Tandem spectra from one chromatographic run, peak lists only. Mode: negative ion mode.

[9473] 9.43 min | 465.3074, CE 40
Product m/z;Abundance
255.2329;1.00
214.9805;0.42
337.1848;0.18
163.0613;0.13
351.2022;0.11
323.1707;0.09
74.0236;0.09
301.0045;0.09
203.0822;0.08
214.9563;0.08

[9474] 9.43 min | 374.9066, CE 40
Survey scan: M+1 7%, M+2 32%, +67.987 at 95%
Product m/z;Abundance
102.9557;1.00
214.2572;0.51
238.9316;0.24
112.9846;0.21
170.9432;0.15
300.9999;0.14
359.0184;0.08
354.9857;0.06
314.9898;0.05
192.8909;0.04

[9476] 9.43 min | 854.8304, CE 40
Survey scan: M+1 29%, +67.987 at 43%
Product m/z;Abundance
300.9958;1.00
711.2596;0.24
108.9378;0.21
593.7712;0.20
460.9491;0.19
834.3239;0.18
399.4215;0.18
559.1346;0.17

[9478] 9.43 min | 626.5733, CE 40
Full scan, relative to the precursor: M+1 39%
Product m/z;Abundance
626.5753;1.00
301.0065;0.48
281.2870;0.18
300.9640;0.16
327.2946;0.11
255.2355;0.11
222.0771;0.09
184.0580;0.08
210.7830;0.08

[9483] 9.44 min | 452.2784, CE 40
Product m/z;Abundance
255.2329;1.00
452.2785;0.60
112.9846;0.26
78.9578;0.14
248.9610;0.10
300.9995;0.09
196.0374;0.07
140.0125;0.04
255.2051;0.03
180.9748;0.03

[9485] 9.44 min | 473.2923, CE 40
Product m/z;Abundance
473.2986;1.00
175.0392;0.65
300.9866;0.46
133.0301;0.32
160.0178;0.28
455.3271;0.28
458.3498;0.26
297.2470;0.17
111.0453;0.16
427.3267;0.15

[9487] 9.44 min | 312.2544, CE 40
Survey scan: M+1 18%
Product m/z;Abundance
312.2554;1.00
74.0236;0.93
175.9586;0.33
300.9991;0.27
174.9578;0.23
146.9622;0.16
147.9652;0.14
149.0975;0.07
268.2675;0.06

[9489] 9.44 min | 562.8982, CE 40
Product m/z;Abundance
213.7558;1.00
112.9846;0.57
290.9492;0.41
222.9610;0.29
281.2530;0.24
154.9748;0.19
86.9859;0.15
301.0068;0.14
300.9662;0.13
358.9423;0.11

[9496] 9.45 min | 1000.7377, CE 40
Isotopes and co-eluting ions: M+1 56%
Product m/z;Abundance
279.2331;1.00
1000.7385;0.64
300.9768;0.19
301.0108;0.12
78.9586;0.11
417.2866;0.10
620.2983;0.09
176.0645;0.09
260.7905;0.09
111.8506;0.08

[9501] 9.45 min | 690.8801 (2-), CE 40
Product m/z;Abundance
255.2328;1.00
301.0067;0.42
152.9950;0.24
300.9631;0.17
712.9204;0.15
159.2018;0.05
163.5402;0.05
146.7159;0.05
159.3200;0.05
113.0192;0.05

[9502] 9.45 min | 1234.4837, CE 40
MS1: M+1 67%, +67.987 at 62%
Product m/z;Abundance
300.9676;1.00
301.0300;0.46
713.0720;0.24
229.1922;0.24
100.9464;0.24
112.9841;0.23
176.9454;0.20

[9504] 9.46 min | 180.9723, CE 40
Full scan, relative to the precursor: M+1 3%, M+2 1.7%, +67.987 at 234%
Product m/z;Abundance
112.9845;1.00

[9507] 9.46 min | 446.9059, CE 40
Product m/z;Abundance
123.0440;1.00
174.9552;0.87
146.9602;0.44
242.9434;0.41
81.0334;0.35
124.0474;0.34
301.0005;0.09
82.0367;0.08
279.2329;0.07
310.9359;0.05

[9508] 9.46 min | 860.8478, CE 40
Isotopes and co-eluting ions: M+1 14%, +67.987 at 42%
Product m/z;Abundance
215.1394;1.00
215.1132;0.64
300.9743;0.41
301.0152;0.26
111.9675;0.15
148.9530;0.14
316.2472;0.14
76.0344;0.12
73.0420;0.12

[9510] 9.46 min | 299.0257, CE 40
Product m/z;Abundance
299.0298;1.00
282.9952;0.55
255.2326;0.27
150.9878;0.24
266.9666;0.17
278.9906;0.15
238.9959;0.10
253.2545;0.10
79.9564;0.08
225.2225;0.08

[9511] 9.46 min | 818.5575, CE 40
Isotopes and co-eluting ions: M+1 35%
Product m/z;Abundance
300.9881;1.00
710.5715;0.35
103.8605;0.18
716.0377;0.16
687.6508;0.15
366.6521;0.15
107.9284;0.13

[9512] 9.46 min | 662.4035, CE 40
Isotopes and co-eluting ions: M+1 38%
Product m/z;Abundance
216.1798;1.00
171.1019;0.65
300.9866;0.34
216.2063;0.27
152.1264;0.14
458.3364;0.13
247.9346;0.13
279.2397;0.12
58.9379;0.12

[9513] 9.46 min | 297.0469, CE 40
Product m/z;Abundance
297.0474;1.00
59.0126;0.98
149.0087;0.52
160.9771;0.34
216.1809;0.33
276.9930;0.30
256.9880;0.24
228.9918;0.23
264.9865;0.22
132.9814;0.21

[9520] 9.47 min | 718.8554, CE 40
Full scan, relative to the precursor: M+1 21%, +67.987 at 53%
Product m/z;Abundance
301.0086;1.00
300.9683;0.59
352.3289;0.39
675.1963;0.39
144.1564;0.38
441.9121;0.33
142.1474;0.31

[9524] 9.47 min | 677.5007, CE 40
Product m/z;Abundance
279.2368;1.00
300.9846;0.89
397.1411;0.63
59.0130;0.29
609.4799;0.27
318.6973;0.26
619.7218;0.26
277.1857;0.25
437.1313;0.23
279.2053;0.23

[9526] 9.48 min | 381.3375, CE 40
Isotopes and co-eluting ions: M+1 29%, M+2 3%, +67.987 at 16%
Product m/z;Abundance
381.3377;1.00
335.3322;0.37
300.9857;0.02

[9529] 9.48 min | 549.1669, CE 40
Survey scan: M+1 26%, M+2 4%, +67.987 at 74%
Product m/z;Abundance
112.9845;1.00
345.2049;0.69
277.2172;0.40
180.9731;0.13
413.1915;0.10
300.9899;0.09
248.9632;0.04

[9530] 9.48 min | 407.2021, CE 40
Product m/z;Abundance
271.2279;1.00
339.2159;0.70
225.2222;0.44
160.9760;0.16
216.2162;0.15
359.1549;0.13
118.9651;0.12
339.2958;0.10
361.2786;0.09
216.2426;0.09

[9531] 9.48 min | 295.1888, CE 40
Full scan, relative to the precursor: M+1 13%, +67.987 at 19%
Product m/z;Abundance
227.2013;1.00
295.1932;0.52
158.9777;0.36
130.9826;0.18
214.0083;0.14
226.9668;0.06
213.9817;0.06
114.9876;0.06
227.1781;0.04

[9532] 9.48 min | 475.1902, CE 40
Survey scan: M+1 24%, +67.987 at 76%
Product m/z;Abundance
271.2279;1.00
339.2155;0.76
407.1745;0.62
225.2224;0.48
300.9794;0.22
174.9554;0.20
146.9601;0.18
279.2354;0.08
112.9855;0.07
118.9661;0.07

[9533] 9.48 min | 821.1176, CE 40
Product m/z;Abundance
300.9825;1.00
277.2230;0.34
499.8713;0.23
250.0389;0.21
68.9268;0.20
204.2105;0.19

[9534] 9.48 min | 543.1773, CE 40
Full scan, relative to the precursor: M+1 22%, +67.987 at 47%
Product m/z;Abundance
271.2275;1.00
339.2151;0.98
407.1743;0.72
225.2218;0.49
174.9555;0.33
112.9848;0.30
146.9620;0.25
301.0061;0.23
221.1192;0.09
176.0508;0.07

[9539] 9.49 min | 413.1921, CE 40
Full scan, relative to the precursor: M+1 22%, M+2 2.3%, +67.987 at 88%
Product m/z;Abundance
345.2048;1.00
277.2174;0.73
112.9845;0.61
213.9634;0.22
300.9941;0.09
213.9374;0.07
395.3243;0.04

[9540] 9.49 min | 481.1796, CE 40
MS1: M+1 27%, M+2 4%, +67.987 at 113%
Product m/z;Abundance
345.2048;1.00
112.9845;0.96
277.2173;0.66
256.2363;0.61
255.2326;0.27
300.9928;0.20
180.9751;0.06
345.1588;0.04
78.9583;0.04

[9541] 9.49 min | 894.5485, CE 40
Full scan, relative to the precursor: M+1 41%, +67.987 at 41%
Product m/z;Abundance
300.9839;1.00
112.9850;0.92
710.3551;0.28
560.9350;0.19
73.8891;0.19
262.1066;0.19
573.1024;0.19
362.8982;0.19
796.5732;0.18
589.8301;0.18

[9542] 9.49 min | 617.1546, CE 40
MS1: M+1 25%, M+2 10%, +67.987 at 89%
Product m/z;Abundance
112.9845;1.00
345.2048;0.68
300.9774;0.67
277.2200;0.23
248.9632;0.17
90.0484;0.14
239.2260;0.13
228.2288;0.13
349.0380;0.13

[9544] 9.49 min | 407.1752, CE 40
Product m/z;Abundance
407.1754;1.00
271.2280;0.40
339.2158;0.28
225.2223;0.19
160.9762;0.09
301.0005;0.07
118.9652;0.07
359.1532;0.06
339.2957;0.05
277.2219;0.03

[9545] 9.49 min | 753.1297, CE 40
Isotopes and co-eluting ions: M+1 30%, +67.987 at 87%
Product m/z;Abundance
300.9873;1.00
112.9857;0.32
710.1110;0.31
490.1823;0.17
636.4816;0.16
710.2493;0.13
610.9175;0.13
294.3120;0.13
279.8561;0.13
566.9211;0.13

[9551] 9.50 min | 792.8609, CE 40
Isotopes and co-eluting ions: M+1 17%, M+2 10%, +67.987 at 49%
Product m/z;Abundance
300.9933;1.00
306.9694;0.20
419.9240;0.20
167.0985;0.18
220.1029;0.18
353.1853;0.18
141.8982;0.18

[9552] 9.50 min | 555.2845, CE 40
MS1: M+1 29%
Product m/z;Abundance
555.2844;1.00
80.9640;0.27
225.0072;0.11
164.9852;0.08
300.9984;0.07
94.9797;0.06
148.9923;0.04
134.9758;0.03
299.0475;0.03
152.9869;0.03

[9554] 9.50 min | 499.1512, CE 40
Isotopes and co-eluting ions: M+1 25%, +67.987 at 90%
Product m/z;Abundance
112.9846;1.00
213.9701;0.60
295.1894;0.53
227.2014;0.41
158.9777;0.20
301.0034;0.15
226.9685;0.13
130.9837;0.11
180.9734;0.10
363.1782;0.10

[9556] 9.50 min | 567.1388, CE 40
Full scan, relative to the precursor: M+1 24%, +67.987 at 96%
Product m/z;Abundance
112.9846;1.00
295.1891;0.41
227.2020;0.40
158.9778;0.29
363.1810;0.19
300.9716;0.18
226.9668;0.15
130.9831;0.14
180.9731;0.12
248.9634;0.10

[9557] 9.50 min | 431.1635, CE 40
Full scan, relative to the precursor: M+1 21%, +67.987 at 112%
Product m/z;Abundance
112.9845;1.00
295.1891;0.94
227.2011;0.83
158.9775;0.46
226.9693;0.29
130.9841;0.21
300.9947;0.19
282.9987;0.16
214.2656;0.08
244.1471;0.08

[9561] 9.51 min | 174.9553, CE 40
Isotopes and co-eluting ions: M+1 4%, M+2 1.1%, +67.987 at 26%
Product m/z;Abundance
146.9602;1.00
118.9651;0.33
174.9554;0.17
160.9761;0.05

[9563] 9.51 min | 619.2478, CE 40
Product m/z;Abundance
301.0068;1.00
255.2361;0.96
483.2786;0.68
300.9641;0.36
357.3181;0.25
71.0924;0.25
210.7876;0.22
255.2097;0.22
122.1612;0.21
464.7364;0.20

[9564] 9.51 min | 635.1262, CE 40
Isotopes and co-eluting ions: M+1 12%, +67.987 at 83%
Product m/z;Abundance
214.2203;1.00
300.9888;0.25
112.9854;0.15
379.6703;0.06
549.4215;0.06
110.9150;0.06
132.0206;0.06

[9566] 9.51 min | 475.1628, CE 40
Product m/z;Abundance
407.1742;1.00
271.2280;0.95
339.2152;0.88
225.2225;0.47
300.9912;0.43
174.9551;0.29
146.9606;0.25
279.2366;0.18
112.9858;0.12
118.9667;0.07

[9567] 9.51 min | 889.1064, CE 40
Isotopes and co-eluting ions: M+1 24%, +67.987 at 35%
Product m/z;Abundance
214.7050;1.00
301.0011;0.19
62.4138;0.11
300.9686;0.10
80.4512;0.08
65.2784;0.07
136.7769;0.07

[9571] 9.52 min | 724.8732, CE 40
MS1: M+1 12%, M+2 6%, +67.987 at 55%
Product m/z;Abundance
300.9842;1.00
710.7695;0.35
112.9860;0.33
361.1553;0.19
629.6422;0.18
305.9817;0.17
714.0870;0.16
91.0428;0.16

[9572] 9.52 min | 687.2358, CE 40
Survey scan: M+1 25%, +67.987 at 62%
Product m/z;Abundance
217.9348;1.00
279.2379;0.77
217.9611;0.66
255.2351;0.60
483.2792;0.54
301.0019;0.54
78.9586;0.34
240.8358;0.31
270.1997;0.29
56.0653;0.26

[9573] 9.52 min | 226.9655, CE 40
Product m/z;Abundance
158.9776;1.00
130.9827;0.84
215.1262;0.38
114.9875;0.16
142.9930;0.14
102.9883;0.13
178.9940;0.12
206.9891;0.12
86.9932;0.09
152.9968;0.08

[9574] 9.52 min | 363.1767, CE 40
Product m/z;Abundance
158.9778;1.00
130.9827;0.43
226.9663;0.37
295.1894;0.34
112.9845;0.28
300.9867;0.25
227.2012;0.23
114.9876;0.18
322.9966;0.11
302.9901;0.08

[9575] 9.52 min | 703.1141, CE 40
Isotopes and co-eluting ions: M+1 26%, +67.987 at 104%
Product m/z;Abundance
300.9961;1.00
278.2101;0.12
112.9851;0.11
79.8698;0.09
148.0861;0.08

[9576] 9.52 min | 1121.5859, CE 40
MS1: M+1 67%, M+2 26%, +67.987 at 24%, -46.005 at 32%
Product m/z;Abundance
300.9954;1.00
709.8945;0.19
709.7722;0.19
162.0061;0.14
782.0889;0.14
226.2398;0.13
133.8932;0.12
93.8936;0.12
200.0873;0.11

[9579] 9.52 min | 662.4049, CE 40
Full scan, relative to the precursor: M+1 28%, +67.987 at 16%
Product m/z;Abundance
171.1018;1.00
662.4093;0.33
300.9706;0.30
301.0169;0.27
152.9959;0.24
279.2373;0.23
630.3856;0.21
78.9584;0.19
200.0457;0.16
566.7474;0.16

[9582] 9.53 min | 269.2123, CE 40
Product m/z;Abundance
269.2130;1.00
228.9888;0.33
248.9999;0.24
240.9921;0.11
132.9797;0.10
116.9960;0.06
119.0852;0.06

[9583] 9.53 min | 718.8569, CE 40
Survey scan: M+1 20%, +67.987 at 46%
Product m/z;Abundance
300.9895;1.00
711.1537;0.31
591.7014;0.21
349.8427;0.18
374.3734;0.16
211.2310;0.15
61.9427;0.15
183.8631;0.14

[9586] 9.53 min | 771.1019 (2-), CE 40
Product m/z;Abundance
281.2469;1.00
279.2330;0.95
590.5522;0.63
300.9747;0.51
282.2503;0.49
280.2361;0.48
281.2848;0.48
608.5645;0.37
119.0332;0.36
113.0225;0.34

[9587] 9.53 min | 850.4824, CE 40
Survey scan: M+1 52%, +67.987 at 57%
Product m/z;Abundance
301.0079;1.00
300.9661;0.48
710.6798;0.29
240.9958;0.24
488.0897;0.22
407.9483;0.20
161.8216;0.20
72.9009;0.19

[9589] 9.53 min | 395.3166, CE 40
Product m/z;Abundance
395.3191;1.00
190.9278;0.28
327.2898;0.25
349.3109;0.25
102.9476;0.25
146.9381;0.22
301.0065;0.09
300.9651;0.05
375.0053;0.04
258.9184;0.03

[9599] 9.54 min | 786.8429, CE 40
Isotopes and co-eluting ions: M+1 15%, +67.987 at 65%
Product m/z;Abundance
300.9911;1.00
710.7562;0.24
261.9493;0.17
623.0944;0.15
216.7711;0.14
377.6995;0.14
770.6871;0.14
123.8357;0.14

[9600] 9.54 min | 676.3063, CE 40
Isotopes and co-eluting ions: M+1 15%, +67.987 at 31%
Product m/z;Abundance
300.9867;1.00
62.6037;0.19
62.6069;0.13
523.3773;0.10
183.3303;0.10
211.4314;0.09
68.7410;0.09
88.4394;0.09
74.9595;0.09
50.4876;0.08

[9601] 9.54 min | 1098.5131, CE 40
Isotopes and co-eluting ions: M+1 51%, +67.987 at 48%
Product m/z;Abundance
301.0041;1.00
300.9478;0.43
712.0594;0.42
535.2393;0.30
860.5099;0.27
337.6579;0.24
145.9192;0.23

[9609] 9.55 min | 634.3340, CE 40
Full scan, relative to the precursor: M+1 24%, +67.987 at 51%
Product m/z;Abundance
112.9855;1.00
300.9836;0.66
285.9495;0.38
285.9857;0.38

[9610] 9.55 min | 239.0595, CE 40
Product m/z;Abundance
223.0281;1.00
102.9557;0.64
91.0210;0.08
74.9896;0.06
218.9895;0.04
112.9856;0.04
190.9934;0.03

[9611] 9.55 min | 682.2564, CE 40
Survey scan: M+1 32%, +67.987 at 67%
Product m/z;Abundance
300.9866;1.00
281.2511;0.59
308.3148;0.28
170.8585;0.27
115.8492;0.27
196.1768;0.24
67.0154;0.23

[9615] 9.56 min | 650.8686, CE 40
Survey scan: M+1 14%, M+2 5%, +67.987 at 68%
Product m/z;Abundance
301.0041;1.00
242.9455;0.63
174.9576;0.43
99.9906;0.39

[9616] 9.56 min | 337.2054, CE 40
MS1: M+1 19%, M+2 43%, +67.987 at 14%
Product m/z;Abundance
337.2056;1.00
96.9589;0.42
213.7990;0.03
79.9563;0.03
213.7728;0.02
122.9746;0.01

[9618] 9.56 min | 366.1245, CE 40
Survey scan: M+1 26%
Product m/z;Abundance
366.1249;1.00
232.0768;0.20
219.0812;0.12
260.0721;0.10
233.0845;0.08
214.1316;0.07
184.0398;0.07
214.1050;0.05
247.0883;0.04
249.0831;0.02

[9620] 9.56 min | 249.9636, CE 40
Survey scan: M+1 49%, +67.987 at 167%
Product m/z;Abundance
113.9878;1.00
112.9845;0.94
181.9765;0.08
182.2343;0.04
110.8622;0.03

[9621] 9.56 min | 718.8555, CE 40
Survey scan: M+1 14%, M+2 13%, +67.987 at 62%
Product m/z;Abundance
300.9769;1.00
709.8026;0.28
301.0182;0.24
709.9279;0.20
381.3544;0.19
352.1541;0.17
102.9456;0.15

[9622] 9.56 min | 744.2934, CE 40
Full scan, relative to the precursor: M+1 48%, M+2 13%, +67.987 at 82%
Product m/z;Abundance
300.9720;1.00
112.9857;0.82
281.2528;0.80
301.0153;0.63
709.7025;0.33
715.5407;0.22
70.9946;0.20
59.9104;0.19

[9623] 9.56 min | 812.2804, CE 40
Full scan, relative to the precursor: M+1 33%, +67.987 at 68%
Product m/z;Abundance
300.9750;1.00
112.9857;0.71
301.0209;0.37
709.7499;0.35
391.0598;0.34
603.6185;0.33
716.6970;0.31
341.6508;0.28
124.0503;0.28
272.9543;0.27

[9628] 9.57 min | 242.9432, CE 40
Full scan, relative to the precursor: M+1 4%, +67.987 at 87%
Product m/z;Abundance
174.9555;1.00
146.9603;0.69
118.9652;0.14
214.2054;0.07

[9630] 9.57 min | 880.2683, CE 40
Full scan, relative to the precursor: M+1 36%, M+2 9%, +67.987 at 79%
Product m/z;Abundance
112.9855;1.00
300.9742;0.98
301.0162;0.73
565.8676;0.47
498.2354;0.46
244.2961;0.45
297.2307;0.44
170.0504;0.36

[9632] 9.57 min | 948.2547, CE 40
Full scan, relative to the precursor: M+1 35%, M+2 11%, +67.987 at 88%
Product m/z;Abundance
300.9820;1.00
112.9850;0.36
709.9204;0.30
388.3127;0.18
943.4052;0.17
672.0752;0.16

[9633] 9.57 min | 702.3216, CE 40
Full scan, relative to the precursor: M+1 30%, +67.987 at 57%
Product m/z;Abundance
300.9843;1.00
112.9856;0.34
419.1664;0.23
162.0981;0.22
79.0838;0.21

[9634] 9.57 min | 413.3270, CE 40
Product m/z;Abundance
395.3164;1.00
345.2054;0.75
277.2177;0.48
112.9855;0.45
349.3150;0.28
300.9826;0.17
349.7817;0.13
76.9582;0.11
217.0693;0.10
324.0689;0.10

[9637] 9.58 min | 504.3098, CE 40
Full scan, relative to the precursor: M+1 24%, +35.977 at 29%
Product m/z;Abundance
279.2331;1.00
504.3099;0.55
78.9579;0.14
224.0685;0.09
301.0049;0.06
279.2012;0.04
168.0439;0.03

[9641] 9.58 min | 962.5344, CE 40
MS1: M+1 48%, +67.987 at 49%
Product m/z;Abundance
300.9770;1.00
710.0013;0.46
112.9853;0.25
590.4653;0.24

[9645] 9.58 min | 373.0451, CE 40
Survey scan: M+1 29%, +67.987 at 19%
Product m/z;Abundance
357.0142;1.00
225.0082;0.45
208.9763;0.29
214.9752;0.25
174.9573;0.20
215.0128;0.19
359.0007;0.18
300.9964;0.13
312.9962;0.10
248.9969;0.10

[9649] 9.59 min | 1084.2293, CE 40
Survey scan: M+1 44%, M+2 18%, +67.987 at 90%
Product m/z;Abundance
213.7159;1.00
300.9977;0.32
112.9854;0.12
238.6400;0.06
118.5643;0.06

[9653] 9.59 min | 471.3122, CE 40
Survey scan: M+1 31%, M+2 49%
Product m/z;Abundance
471.3119;1.00
214.0850;0.83
214.0586;0.73
427.3229;0.49
301.0104;0.28
409.3163;0.19
300.9703;0.17
159.1497;0.14
242.9891;0.12
273.1513;0.11

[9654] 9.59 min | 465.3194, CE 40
Product m/z;Abundance
397.3322;1.00
300.9927;0.30
337.1881;0.06
376.8496;0.05
323.0975;0.05
323.8688;0.05
136.8426;0.04
209.1921;0.04

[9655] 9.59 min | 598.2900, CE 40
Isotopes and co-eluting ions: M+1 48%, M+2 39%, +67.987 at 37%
Product m/z;Abundance
300.9981;1.00
102.9558;0.83
354.6544;0.13
159.0718;0.13
443.3011;0.11
53.9840;0.10
54.0371;0.10

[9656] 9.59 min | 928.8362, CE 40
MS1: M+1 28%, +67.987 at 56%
Product m/z;Abundance
300.9861;1.00
257.1855;0.31
271.2394;0.27
710.6658;0.26
84.9487;0.25
301.0425;0.23
182.1193;0.23
94.8994;0.22
68.0923;0.22

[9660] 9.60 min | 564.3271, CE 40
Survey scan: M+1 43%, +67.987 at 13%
Product m/z;Abundance
504.3102;1.00
279.2331;0.98
282.2520;0.43
281.2484;0.22
300.9696;0.17
301.0135;0.17
78.9585;0.13
224.0708;0.09
253.0952;0.08
56.0341;0.04

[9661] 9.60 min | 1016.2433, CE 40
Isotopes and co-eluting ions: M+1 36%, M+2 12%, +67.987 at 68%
Product m/z;Abundance
300.9713;1.00
301.0151;0.72
713.5684;0.42
112.9853;0.29
713.4398;0.26
189.2379;0.21
248.9625;0.18
291.7981;0.17
997.3960;0.16
316.9516;0.16

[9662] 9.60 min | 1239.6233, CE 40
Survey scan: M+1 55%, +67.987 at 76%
Product m/z;Abundance
300.9718;1.00
112.9846;0.80
301.0161;0.59
717.5469;0.45
248.9599;0.20
717.6774;0.14
180.9725;0.14

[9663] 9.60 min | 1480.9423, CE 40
Product m/z;Abundance
213.9538;1.00
255.2330;0.56
480.3076;0.48
300.9738;0.32
213.9771;0.23
279.2327;0.18
213.9313;0.13
540.3293;0.09
214.0289;0.08
301.0502;0.08

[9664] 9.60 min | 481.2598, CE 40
Product m/z;Abundance
256.2362;1.00
255.2328;0.49
78.9578;0.17
224.0690;0.07
168.0420;0.04
300.9817;0.04
225.0725;0.03
152.9946;0.03

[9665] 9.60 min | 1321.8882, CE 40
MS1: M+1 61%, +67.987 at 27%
Product m/z;Abundance
300.9867;1.00
712.2643;0.27
766.5386;0.24
480.3101;0.22
279.2329;0.17
255.2322;0.17
114.8441;0.10
916.0134;0.09
178.0148;0.09
401.1058;0.09

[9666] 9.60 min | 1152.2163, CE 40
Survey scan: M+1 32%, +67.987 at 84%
Product m/z;Abundance
300.9971;1.00
647.6392;0.20
1024.2556;0.20
112.9846;0.20
704.4916;0.20
255.9113;0.18

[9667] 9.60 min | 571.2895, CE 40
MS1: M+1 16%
Product m/z;Abundance
571.2896;1.00
255.2330;0.49
152.9953;0.38
78.9577;0.28
241.0148;0.15
300.9794;0.08
96.9695;0.06
303.7448;0.05
72.9616;0.04

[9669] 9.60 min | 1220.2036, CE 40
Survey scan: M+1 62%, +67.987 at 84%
Product m/z;Abundance
301.0052;1.00
710.2161;0.32
112.9844;0.26
979.0704;0.25
943.6616;0.25
149.9427;0.25
915.2380;0.23
185.0312;0.23
548.1505;0.21
115.9260;0.19

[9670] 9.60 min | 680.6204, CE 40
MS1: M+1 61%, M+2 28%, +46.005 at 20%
Product m/z;Abundance
680.6207;1.00
301.0072;0.54
337.3531;0.33
300.9638;0.20
383.3574;0.13

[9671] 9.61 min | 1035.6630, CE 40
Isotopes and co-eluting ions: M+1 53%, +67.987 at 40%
Product m/z;Abundance
480.3097;1.00
255.2333;0.81
301.0058;0.56
300.9626;0.20
711.5829;0.18
540.3395;0.12
78.9582;0.12
480.1021;0.09
295.2720;0.07
334.8830;0.07

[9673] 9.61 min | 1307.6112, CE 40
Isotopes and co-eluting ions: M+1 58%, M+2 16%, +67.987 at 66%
Product m/z;Abundance
112.9846;1.00
300.9976;0.92
248.9606;0.47
710.3860;0.29
180.9720;0.24
454.4504;0.16
134.8417;0.13

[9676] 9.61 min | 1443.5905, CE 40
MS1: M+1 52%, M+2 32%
Product m/z;Abundance
112.9843;1.00
301.0104;0.65
316.9482;0.49
248.9607;0.48
459.8229;0.33
633.3045;0.29
241.0022;0.27
606.9323;0.25
639.0830;0.25
185.9991;0.25

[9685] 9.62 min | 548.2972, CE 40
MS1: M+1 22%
Product m/z;Abundance
480.3098;1.00
255.2332;0.96
301.0133;0.23
300.9693;0.22
78.9579;0.16
224.0722;0.11
548.2974;0.07
111.9876;0.04
91.1213;0.03
446.6971;0.03

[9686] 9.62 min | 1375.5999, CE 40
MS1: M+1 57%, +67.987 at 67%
Product m/z;Abundance
300.9835;1.00
112.9842;0.64
248.9607;0.30
1236.0095;0.16
710.0275;0.15
180.9731;0.15
199.0313;0.14
820.4710;0.14
214.8412;0.14
1149.3105;0.13

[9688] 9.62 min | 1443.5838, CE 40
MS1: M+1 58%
Product m/z;Abundance
300.9914;1.00
112.9840;0.57
710.2995;0.36
248.9600;0.26
316.9459;0.25
1016.3359;0.18
159.1205;0.16
1010.6927;0.16
237.0484;0.14

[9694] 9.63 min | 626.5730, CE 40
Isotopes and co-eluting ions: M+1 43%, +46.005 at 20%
Product m/z;Abundance
626.5732;1.00
300.9824;0.36
281.2899;0.18
255.2367;0.12
327.2935;0.09
310.2410;0.06
130.9459;0.05

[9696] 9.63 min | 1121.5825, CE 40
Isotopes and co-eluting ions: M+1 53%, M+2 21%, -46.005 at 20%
Product m/z;Abundance
300.9825;1.00
711.6935;0.26
912.0779;0.19
425.1416;0.13
374.1562;0.11
457.1895;0.11

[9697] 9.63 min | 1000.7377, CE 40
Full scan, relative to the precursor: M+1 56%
Product m/z;Abundance
279.2332;1.00
1000.7397;0.82
300.9995;0.53
78.9584;0.12
712.0389;0.11
376.3321;0.09
206.7697;0.09
78.9104;0.08

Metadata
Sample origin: Triticum aestivum
Mass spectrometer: Thermo Q Exactive HF-X Orbitrap
Study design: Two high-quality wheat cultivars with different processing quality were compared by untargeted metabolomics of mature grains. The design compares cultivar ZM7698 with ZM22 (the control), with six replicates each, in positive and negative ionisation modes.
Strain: Zhengmai 7698
Material: grain
Method: negative polarity, C18
Extract: 80% methanol
This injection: sample source: wheat grains
Data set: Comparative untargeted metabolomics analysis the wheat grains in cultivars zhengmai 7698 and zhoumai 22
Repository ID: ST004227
